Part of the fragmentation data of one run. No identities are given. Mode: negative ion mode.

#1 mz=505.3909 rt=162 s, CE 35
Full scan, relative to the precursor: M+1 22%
70.138	24
96.959	69
147.287	23
147.297	36
147.305	65
147.316	73
147.325	32
147.334	24
173.402	100
173.411	57

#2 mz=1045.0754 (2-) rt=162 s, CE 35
173.400	45
173.410	100
312.693	12
714.334	15
818.171	13
889.515	37
890.022	25
890.441	13
901.507	13
1000.064	15

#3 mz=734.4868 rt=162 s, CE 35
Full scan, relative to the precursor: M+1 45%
236.739	3
266.074	3
279.269	3
415.161	4
416.754	3
423.005	3
511.713	4
576.718	4
644.615	4
734.485	100

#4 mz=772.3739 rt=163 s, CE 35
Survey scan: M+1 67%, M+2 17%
100.933	96
115.920	47
145.115	35
158.974	100
180.042	35
331.693	35
336.847	38
384.036	44
462.286	52
594.378	39

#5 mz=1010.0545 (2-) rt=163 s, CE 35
173.404	100
213.038	16
244.653	18
363.067	17
693.332	40
806.799	19
824.984	20
1514.133	23
1516.883	18
1918.494	19

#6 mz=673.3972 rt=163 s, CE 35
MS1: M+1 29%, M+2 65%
94.933	26
196.018	31
239.010	31
295.226	36
311.203	53
326.076	27
327.198	100
345.192	72
483.678	28
511.277	26

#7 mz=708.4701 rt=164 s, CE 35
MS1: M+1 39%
115.884	8
174.150	8
262.159	8
265.730	10
354.275	7
603.911	9
620.793	8
708.475	100

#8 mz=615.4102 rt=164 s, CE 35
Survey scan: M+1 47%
112.923	54
202.102	48
241.199	100
271.150	47
285.188	86
327.199	63
531.195	56

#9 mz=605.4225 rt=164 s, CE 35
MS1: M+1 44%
86.971	14
100.933	69
112.985	15
115.920	35
158.975	79
252.292	14
291.195	41
325.182	100
603.583	15
605.424	67

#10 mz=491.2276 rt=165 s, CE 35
96.960	25
100.933	100
115.920	72
158.975	90
331.265	30
349.776	13
387.271	20
403.265	16
431.260	22
445.351	17

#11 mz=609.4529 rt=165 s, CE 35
143.107	26
255.232	100
279.233	15
295.226	32
311.204	18
313.219	18
329.214	28
393.325	21
437.317	14
609.454	93

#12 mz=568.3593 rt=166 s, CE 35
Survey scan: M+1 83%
105.128	15
143.904	15
148.857	16
222.897	15
283.263	100
299.025	29
395.673	17
401.947	16
415.344	16
508.339	81

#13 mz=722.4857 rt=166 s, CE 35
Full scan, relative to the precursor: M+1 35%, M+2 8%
96.960	3
158.976	3
175.880	2
186.029	3
189.866	3
416.494	2
548.313	3
677.469	8
713.995	3
722.491	100

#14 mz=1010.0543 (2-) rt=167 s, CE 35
173.401	100
173.411	89
474.281	16
663.320	15
687.739	13
693.332	28
854.494	21
854.991	21
1444.432	14
1695.508	13

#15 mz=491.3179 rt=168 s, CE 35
96.959	18
100.933	42
115.920	18
158.975	39
331.266	22
370.709	4
429.409	4
445.352	19
454.245	4
491.318	100

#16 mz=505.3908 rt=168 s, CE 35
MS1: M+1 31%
82.996	1
92.122	1
96.959	8
143.107	2
185.213	1
227.200	2
391.669	1
409.475	1
475.393	1
505.391	100

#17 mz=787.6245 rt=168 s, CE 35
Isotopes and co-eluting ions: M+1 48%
455.350	100

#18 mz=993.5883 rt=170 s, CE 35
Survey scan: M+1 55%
103.869	20
106.091	19
106.874	18
118.107	21
126.924	24
159.136	25
163.827	26
395.241	100
440.519	34
957.305	48

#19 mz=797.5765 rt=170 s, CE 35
96.959	11
156.877	10
250.237	9
327.979	9
353.066	10
465.302	100
473.148	9
514.824	10
749.601	11
751.557	16

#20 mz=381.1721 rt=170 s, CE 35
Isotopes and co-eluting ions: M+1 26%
74.993	2
84.938	3
99.925	11
100.933	8
116.928	38
171.138	3
175.783	2
244.886	3
337.183	4
381.172	100

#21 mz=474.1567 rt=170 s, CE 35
73.903	17
124.133	21
215.912	16
302.065	17
390.104	18
442.156	18
474.156	100

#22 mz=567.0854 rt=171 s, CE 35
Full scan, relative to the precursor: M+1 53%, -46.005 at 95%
90.052	13
118.913	14
299.025	100
410.978	13

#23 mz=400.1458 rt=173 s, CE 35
107.092	95
192.074	93
212.893	100
361.391	96

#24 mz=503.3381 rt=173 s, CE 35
74.916	7
124.093	9
162.068	100
191.107	28
205.845	8
213.783	8
221.084	14
330.900	7
383.206	9
459.382	91

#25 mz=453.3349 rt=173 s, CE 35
112.985	33
180.912	4
180.973	4
248.898	7
248.959	8
255.992	2
316.885	6
391.393	34
435.382	12
453.336	100

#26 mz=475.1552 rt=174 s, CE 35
73.931	22
134.905	21
165.055	77
186.929	25
231.762	22
264.003	25
475.155	100

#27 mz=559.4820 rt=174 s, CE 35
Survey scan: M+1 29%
112.985	15
205.773	5
335.662	4
335.937	4
427.367	9
445.377	5
483.171	5
497.481	6
541.472	19
559.482	100

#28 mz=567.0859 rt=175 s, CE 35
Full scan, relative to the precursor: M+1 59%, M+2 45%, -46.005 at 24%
124.039	24
156.945	18
214.912	19
217.837	19
299.025	100

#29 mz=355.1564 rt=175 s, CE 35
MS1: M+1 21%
63.044	10
88.888	10
94.964	11
99.925	12
116.928	68
355.157	100

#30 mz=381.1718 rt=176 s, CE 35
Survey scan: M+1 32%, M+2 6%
84.938	2
99.925	12
100.933	9
115.920	3
116.928	38
223.977	2
244.887	3
251.899	2
258.064	2
381.172	100

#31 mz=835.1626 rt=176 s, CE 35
90.087	47
169.147	75
182.031	97
251.106	74
309.321	90
422.819	89
428.157	100
490.352	93

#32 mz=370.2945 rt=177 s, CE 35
72.999	74
112.985	95
124.094	74
145.180	80
240.222	89
287.927	82
326.088	100
364.995	79

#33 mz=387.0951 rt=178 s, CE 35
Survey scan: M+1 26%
87.088	50
133.900	54
138.104	59
149.009	100
165.040	80
178.801	48
208.795	48
245.070	50
246.773	52
337.989	48

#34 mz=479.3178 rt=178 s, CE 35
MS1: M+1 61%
68.082	3
96.959	14
102.935	3
120.037	4
196.101	3
247.043	4
328.026	3
402.111	4
461.399	4
479.318	100

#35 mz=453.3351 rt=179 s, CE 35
112.985	96
180.911	22
180.972	13
202.984	8
248.898	32
248.959	24
316.886	17
391.392	28
435.383	14
453.335	100

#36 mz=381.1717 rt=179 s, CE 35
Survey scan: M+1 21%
92.024	5
99.925	16
100.933	12
115.920	6
116.928	35
176.900	8
186.138	5
307.688	5
354.330	5
381.172	100

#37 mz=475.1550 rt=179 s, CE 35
73.905	30
165.055	35
193.050	46
194.180	26
250.296	29
300.213	27
351.021	25
356.382	26
398.105	30
475.156	100

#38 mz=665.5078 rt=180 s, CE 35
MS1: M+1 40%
87.045	6
301.183	6
350.807	6
388.664	6
409.341	13
449.336	10
467.349	10
533.466	15
577.455	6
665.509	100

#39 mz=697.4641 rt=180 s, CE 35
158.975	18
284.172	20
404.323	34
422.337	61
452.345	33
540.229	17
607.493	17
648.742	17
661.489	100
697.469	53

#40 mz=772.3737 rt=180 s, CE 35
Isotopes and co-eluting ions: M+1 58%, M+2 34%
100.933	85
115.920	40
158.974	100
462.283	34
586.925	19
594.381	63
604.704	20
658.934	21
676.207	19
726.479	46

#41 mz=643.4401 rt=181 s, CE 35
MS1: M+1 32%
127.027	29
220.174	30
222.765	30
267.214	97
269.230	34
311.203	100
329.215	33
331.229	45
464.275	33
643.446	69

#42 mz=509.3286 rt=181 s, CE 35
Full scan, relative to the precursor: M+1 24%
74.943	5
79.957	11
147.128	5
174.955	6
220.827	5
227.201	5
243.032	7
293.699	5
304.912	9
509.329	100

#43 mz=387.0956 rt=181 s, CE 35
64.039	61
80.014	66
149.009	75
162.878	64
165.039	100
166.848	65
252.863	70
334.761	70

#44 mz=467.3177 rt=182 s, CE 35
67.044	14
80.048	14
80.968	16
283.878	16
301.897	16
309.263	16
412.300	15
421.294	46
433.795	17
467.319	100

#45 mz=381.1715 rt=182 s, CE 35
66.080	18
169.797	25
171.204	22
244.886	54
381.172	100

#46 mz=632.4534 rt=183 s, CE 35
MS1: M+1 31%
117.838	4
124.125	6
174.974	4
184.018	4
203.229	5
316.883	4
350.236	13
378.231	6
471.353	5
632.455	100

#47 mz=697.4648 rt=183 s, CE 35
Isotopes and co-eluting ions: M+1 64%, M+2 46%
186.123	12
268.976	11
404.326	19
422.336	17
480.291	12
481.310	12
572.113	11
593.548	12
661.488	100
697.465	69

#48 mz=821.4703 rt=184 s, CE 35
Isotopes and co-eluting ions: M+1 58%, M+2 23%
99.120	11
100.933	51
114.029	13
115.920	20
123.059	16
146.811	14
158.974	100
235.908	15
376.015	16
614.809	19

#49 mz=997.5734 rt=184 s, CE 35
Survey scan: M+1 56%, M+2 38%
183.948	8
214.152	7
338.266	8
411.727	8
418.209	14
471.521	9
536.251	10
690.850	8
917.571	44
961.596	100

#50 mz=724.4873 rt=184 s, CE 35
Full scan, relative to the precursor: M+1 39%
92.045	38
100.933	71
115.921	100
158.975	86
216.142	50
288.719	42
351.389	46
392.118	40
484.700	42
628.753	48

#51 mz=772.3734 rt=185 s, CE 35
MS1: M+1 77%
100.933	100
115.920	35
158.975	81
352.854	32
462.285	56
504.991	34
506.723	33
508.280	36
594.382	58
726.476	73

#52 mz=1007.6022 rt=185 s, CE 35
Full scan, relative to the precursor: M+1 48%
100.894	12
124.130	12
135.169	14
162.150	15
253.283	19
277.082	17
284.904	19
814.625	18
918.578	41
962.598	100

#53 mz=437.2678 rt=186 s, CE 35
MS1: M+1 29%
99.892	5
105.004	5
129.040	5
164.926	8
188.047	31
215.070	9
385.730	5
419.256	7
422.245	6
437.268	100

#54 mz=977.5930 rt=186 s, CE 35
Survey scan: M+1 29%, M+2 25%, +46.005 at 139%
173.960	16
227.137	15
231.928	16
420.514	21
655.420	100

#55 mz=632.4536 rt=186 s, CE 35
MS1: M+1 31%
139.884	6
205.186	7
350.235	20
461.155	7
603.221	6
632.455	100

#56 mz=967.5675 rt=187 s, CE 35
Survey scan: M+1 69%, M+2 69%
119.925	54
126.839	56
136.041	59
233.271	73
386.954	99
549.187	100

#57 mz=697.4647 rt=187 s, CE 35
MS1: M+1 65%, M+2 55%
82.078	7
100.933	8
102.987	6
115.920	6
174.060	7
371.881	8
418.342	34
436.352	28
661.488	100
697.464	48

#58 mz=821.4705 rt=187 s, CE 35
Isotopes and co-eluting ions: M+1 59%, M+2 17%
100.933	65
100.936	10
115.920	37
128.087	11
128.092	12
136.873	11
158.974	100
162.143	12
363.179	14
650.848	16

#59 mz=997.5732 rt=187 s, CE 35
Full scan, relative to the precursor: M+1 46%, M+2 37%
264.762	8
418.207	17
424.403	7
428.113	7
536.248	9
677.328	9
899.561	13
917.570	33
961.596	100
963.724	9

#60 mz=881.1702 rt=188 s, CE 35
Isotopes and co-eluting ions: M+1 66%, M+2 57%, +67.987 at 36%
157.038	53
223.027	100
299.025	87
403.817	55
426.038	61
468.155	53
648.949	53
757.608	60
797.739	63
863.769	59

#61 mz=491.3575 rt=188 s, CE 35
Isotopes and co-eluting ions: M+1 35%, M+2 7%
96.959	100
100.933	16
115.920	13
142.833	14
147.908	11
157.013	15
176.037	13
349.921	16

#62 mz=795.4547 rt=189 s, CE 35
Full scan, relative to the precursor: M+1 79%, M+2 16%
100.933	70
115.920	46
156.811	6
158.974	100
183.125	6
189.056	6
253.727	8
303.292	7
320.973	7
466.270	8

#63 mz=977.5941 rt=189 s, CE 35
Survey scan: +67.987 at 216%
100.850	8
339.660	15
347.220	18
655.419	100
729.750	15
787.056	16

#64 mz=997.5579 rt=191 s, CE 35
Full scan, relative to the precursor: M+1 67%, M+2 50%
162.055	5
214.120	5
359.371	6
500.345	8
592.308	6
635.930	5
654.905	6
961.578	100
997.559	9

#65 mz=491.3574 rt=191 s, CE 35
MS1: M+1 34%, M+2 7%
96.959	100
107.855	13
116.920	16
128.879	14
131.009	13
200.997	14
224.967	14
251.832	14
308.309	16
355.320	16

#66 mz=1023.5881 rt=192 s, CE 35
129.974	6
285.917	7
286.289	6
346.743	7
536.248	11
689.681	6
710.414	7
943.586	39
987.612	100
1003.106	7

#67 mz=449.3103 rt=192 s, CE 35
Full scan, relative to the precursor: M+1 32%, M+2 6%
121.065	6
122.121	4
139.076	11
327.135	4
332.269	4
385.398	4
407.351	100

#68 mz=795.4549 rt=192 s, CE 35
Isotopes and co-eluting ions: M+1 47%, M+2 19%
100.933	86
115.067	5
115.920	52
124.093	6
140.853	6
158.974	100
205.077	8
285.715	7
304.048	8
379.930	9

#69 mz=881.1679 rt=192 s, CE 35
104.036	51
212.209	81
494.602	89
652.059	100
758.809	91

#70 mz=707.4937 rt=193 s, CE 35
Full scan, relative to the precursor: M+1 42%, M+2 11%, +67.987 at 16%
116.072	6
168.114	5
186.125	4
397.247	5
432.360	24
450.371	25
480.382	10
661.493	100

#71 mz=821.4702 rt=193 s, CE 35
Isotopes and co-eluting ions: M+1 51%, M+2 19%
100.933	78
115.920	39
158.974	100
291.246	8
304.688	8
349.936	8
555.631	8
571.122	8
683.514	10
788.898	8

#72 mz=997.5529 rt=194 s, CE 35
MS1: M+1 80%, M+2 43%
365.160	7
425.181	7
500.347	7
555.654	5
629.399	7
697.338	5
794.484	8
961.576	100
962.574	5
997.554	10

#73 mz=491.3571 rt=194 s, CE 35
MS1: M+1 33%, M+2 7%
87.884	37
96.959	100
100.933	62
135.174	37
136.861	36
158.975	34
238.007	30
345.342	37
355.319	33
451.922	37

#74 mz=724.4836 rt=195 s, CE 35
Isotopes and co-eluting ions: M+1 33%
112.877	41
378.264	42
381.128	38
455.337	44
473.983	43
489.317	44
555.136	40
588.431	100
661.496	64
724.478	84

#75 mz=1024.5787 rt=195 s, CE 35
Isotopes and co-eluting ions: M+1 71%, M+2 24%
300.118	8
365.081	8
618.278	9
693.334	11
693.833	8
940.306	9
944.585	20
961.576	18
988.609	100
1024.566	9

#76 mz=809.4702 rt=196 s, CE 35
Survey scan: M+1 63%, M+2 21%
100.933	73
115.920	39
158.974	100
191.926	4
209.878	3
303.709	4
522.956	4
571.266	4

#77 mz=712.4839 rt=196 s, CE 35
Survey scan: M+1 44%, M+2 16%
107.061	22
188.078	23
216.021	25
335.854	23
424.354	28
556.159	25
576.429	45
649.489	60
676.508	48
712.489	100

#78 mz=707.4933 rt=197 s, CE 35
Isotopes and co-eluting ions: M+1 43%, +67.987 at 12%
116.072	6
168.114	6
186.125	4
349.287	3
397.246	6
432.360	29
450.371	28
480.382	9
661.493	100

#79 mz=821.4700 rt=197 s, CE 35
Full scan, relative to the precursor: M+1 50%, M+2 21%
100.933	70
115.920	36
158.974	100
187.033	5
238.968	5
270.060	6
286.016	7
302.952	5
567.372	5
714.203	6

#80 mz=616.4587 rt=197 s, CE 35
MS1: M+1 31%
151.842	2
333.210	2
350.235	28
375.237	7
392.246	8
462.286	4
480.295	32
554.314	2
570.345	19
616.459	100

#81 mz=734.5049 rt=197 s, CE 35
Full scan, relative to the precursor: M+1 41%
130.087	5
231.180	4
360.243	4
406.342	19
424.352	37
454.362	16
540.833	5
649.488	100
686.145	4
713.420	5

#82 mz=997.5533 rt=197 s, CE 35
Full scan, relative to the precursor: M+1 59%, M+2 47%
114.971	5
130.859	7
141.914	7
263.988	9
378.098	9
398.242	9
618.837	9
741.889	10
961.578	100
997.552	10

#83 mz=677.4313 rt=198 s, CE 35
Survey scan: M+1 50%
113.155	2
125.953	2
138.888	2
377.720	2
409.309	19
471.265	43
649.657	2
677.431	100

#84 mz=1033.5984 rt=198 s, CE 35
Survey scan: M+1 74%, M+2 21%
180.207	3
554.237	5
820.500	7
850.615	4
987.593	100

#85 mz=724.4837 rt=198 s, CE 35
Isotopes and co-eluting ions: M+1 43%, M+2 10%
89.976	7
140.898	7
179.923	8
251.839	7
312.085	9
354.069	9
568.863	8
588.432	100
666.102	8
724.487	11

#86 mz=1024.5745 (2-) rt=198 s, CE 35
173.402	100
173.411	54
615.072	10
869.004	11
944.586	25
950.873	10
988.605	87
1024.576	25
1474.615	10
1564.289	11

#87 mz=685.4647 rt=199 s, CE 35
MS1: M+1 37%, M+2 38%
130.086	9
168.113	6
186.123	6
254.247	5
406.341	38
411.259	6
424.352	36
454.362	11
649.488	100
685.464	58

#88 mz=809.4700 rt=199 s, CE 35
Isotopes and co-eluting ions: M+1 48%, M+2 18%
100.933	69
115.920	42
158.975	100

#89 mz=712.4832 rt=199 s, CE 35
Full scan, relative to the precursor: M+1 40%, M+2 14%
168.114	10
186.125	9
432.360	11
433.363	27
450.369	14
451.374	24
481.386	11
649.493	18
676.512	100
712.490	100

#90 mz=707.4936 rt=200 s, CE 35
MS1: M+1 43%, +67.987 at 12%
116.072	9
168.115	6
186.125	6
284.234	3
397.247	7
432.360	31
450.371	25
480.382	10
503.409	4
661.493	100

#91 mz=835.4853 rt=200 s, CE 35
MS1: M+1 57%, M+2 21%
92.954	4
100.933	80
115.920	44
158.974	100
169.967	4
174.032	4
217.777	4
450.201	5
682.113	5

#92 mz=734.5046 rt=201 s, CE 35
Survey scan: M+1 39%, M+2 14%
130.086	6
168.113	7
339.925	6
377.297	5
381.392	6
406.341	33
424.352	36
454.363	11
649.488	100
688.508	21

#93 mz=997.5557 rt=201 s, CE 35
286.879	15
352.009	16
399.282	18
401.792	16
484.254	15
505.496	16
508.555	15
596.943	17
858.965	16
961.581	100

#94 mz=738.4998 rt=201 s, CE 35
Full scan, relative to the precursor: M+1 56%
100.933	15
148.037	18
158.974	45
285.814	25
359.282	22
560.271	22
609.247	22
675.504	77
730.628	29
738.498	100

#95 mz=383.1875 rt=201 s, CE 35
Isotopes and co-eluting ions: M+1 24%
84.938	3
99.925	13
100.933	8
115.920	5
116.928	38
212.997	2
339.197	5
353.178	3
371.187	2
383.188	100

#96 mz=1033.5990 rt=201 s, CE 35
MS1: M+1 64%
142.030	3
151.887	3
254.094	4
292.686	4
381.669	5
554.240	5
692.491	5
794.902	5
820.497	6
987.594	100

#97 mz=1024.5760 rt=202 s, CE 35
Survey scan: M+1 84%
174.887	16
199.167	18
200.230	16
208.881	15
276.128	17
421.153	19
859.828	22
961.573	24
988.601	100
1004.113	20

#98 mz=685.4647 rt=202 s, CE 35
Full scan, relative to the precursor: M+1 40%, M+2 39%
130.086	9
168.113	7
186.123	6
406.341	31
411.259	8
424.352	40
454.363	14
507.318	4
649.488	100
685.463	60

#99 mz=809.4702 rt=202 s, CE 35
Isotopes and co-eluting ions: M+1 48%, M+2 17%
92.897	4
93.105	4
100.933	57
108.930	4
115.920	45
122.921	5
158.974	100
383.936	8
548.204	10
617.707	8

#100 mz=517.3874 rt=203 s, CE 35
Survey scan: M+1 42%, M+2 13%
164.047	23
173.060	6
202.098	3
398.317	7
413.340	22
419.424	3
473.483	10
481.424	20
499.461	16
517.388	100

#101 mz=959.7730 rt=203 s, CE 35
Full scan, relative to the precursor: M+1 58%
130.086	10
168.113	16
186.124	11
411.256	7
432.357	59
450.367	45
480.380	8
675.503	100
846.075	7
875.623	9

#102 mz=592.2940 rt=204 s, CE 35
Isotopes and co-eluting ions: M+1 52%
141.964	19
166.830	22
283.263	27
308.731	23
323.884	22
423.455	23
592.294	100

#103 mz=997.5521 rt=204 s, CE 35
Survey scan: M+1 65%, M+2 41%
130.062	5
276.255	5
363.008	5
375.080	5
413.657	5
961.577	100
997.549	10

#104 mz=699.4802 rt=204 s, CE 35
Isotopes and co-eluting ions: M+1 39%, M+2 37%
323.269	8
369.336	9
390.300	8
406.345	36
424.355	45
425.277	11
454.364	12
565.380	22
663.509	100
665.514	27

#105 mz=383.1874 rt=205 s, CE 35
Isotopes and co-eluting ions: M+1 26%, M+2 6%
84.938	5
99.925	13
100.933	8
115.920	5
116.928	38
253.251	2
339.197	3
353.177	3
371.185	2
383.188	100

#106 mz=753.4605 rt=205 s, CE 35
174.955	24
228.134	17
255.231	46
323.097	36
413.219	37
416.404	18
467.283	29
644.999	19
651.548	23
707.530	100

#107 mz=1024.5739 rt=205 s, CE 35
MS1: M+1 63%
158.101	23
169.831	24
216.044	23
603.021	25
718.218	31
731.745	29
743.815	29
936.409	30
961.580	45
988.597	100

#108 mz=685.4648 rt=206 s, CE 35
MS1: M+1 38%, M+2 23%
174.955	18
406.341	32
413.219	31
424.353	38
454.364	19
507.317	45
512.994	17
639.412	19
649.488	100
685.464	67

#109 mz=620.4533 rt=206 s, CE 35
97.009	6
124.059	7
148.019	7
239.212	7
323.940	6
336.272	6
350.235	23
415.761	6
435.382	20
620.455	100

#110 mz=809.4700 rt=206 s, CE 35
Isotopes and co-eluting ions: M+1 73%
100.933	35
115.920	36
158.974	100
249.129	38
262.853	30
348.829	35
411.318	33
471.181	33
520.214	38
556.445	34

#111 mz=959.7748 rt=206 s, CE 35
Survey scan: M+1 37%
150.104	9
256.150	9
432.358	25
433.156	10
450.369	24
480.378	22
502.576	10
675.504	100
888.149	11
920.847	12

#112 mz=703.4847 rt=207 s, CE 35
157.012	46
158.975	62
270.338	48
351.202	42
480.958	47
518.395	63
665.512	100

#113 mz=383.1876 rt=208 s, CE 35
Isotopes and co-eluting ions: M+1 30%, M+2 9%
72.076	5
99.925	15
100.933	7
116.928	42
140.077	5
275.819	6
383.188	100

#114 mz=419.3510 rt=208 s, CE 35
77.982	39
83.003	39
83.904	41
97.055	44
131.065	42
139.133	39
191.242	43
358.663	41
419.351	100

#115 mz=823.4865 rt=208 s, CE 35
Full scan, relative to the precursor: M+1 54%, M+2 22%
100.933	77
115.920	43
158.975	100

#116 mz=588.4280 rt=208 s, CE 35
112.985	15
185.836	14
225.111	13
242.832	13
282.893	13
294.095	12
401.936	13
469.701	13
475.945	16
588.428	100

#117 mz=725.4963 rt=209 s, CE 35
130.087	14
168.114	9
199.181	6
349.286	8
425.278	9
432.361	39
450.371	48
480.382	24
689.524	100
725.501	64

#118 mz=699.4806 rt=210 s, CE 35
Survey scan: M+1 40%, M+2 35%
130.087	12
186.124	10
254.248	4
323.270	4
406.342	47
424.352	48
425.274	8
454.363	19
663.504	100
699.480	60

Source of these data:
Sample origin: Homo sapiens
Instrument: Obitrap ID-X Tribrid
Study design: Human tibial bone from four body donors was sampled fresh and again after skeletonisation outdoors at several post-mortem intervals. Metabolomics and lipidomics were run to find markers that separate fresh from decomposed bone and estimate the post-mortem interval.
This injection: material: tibial bone; clinical group: deceased body donor; time: 219 days post-mortem; decomposition stage: Skeletonised; method: HILIC, negative ESI, metabolomics
Dataset: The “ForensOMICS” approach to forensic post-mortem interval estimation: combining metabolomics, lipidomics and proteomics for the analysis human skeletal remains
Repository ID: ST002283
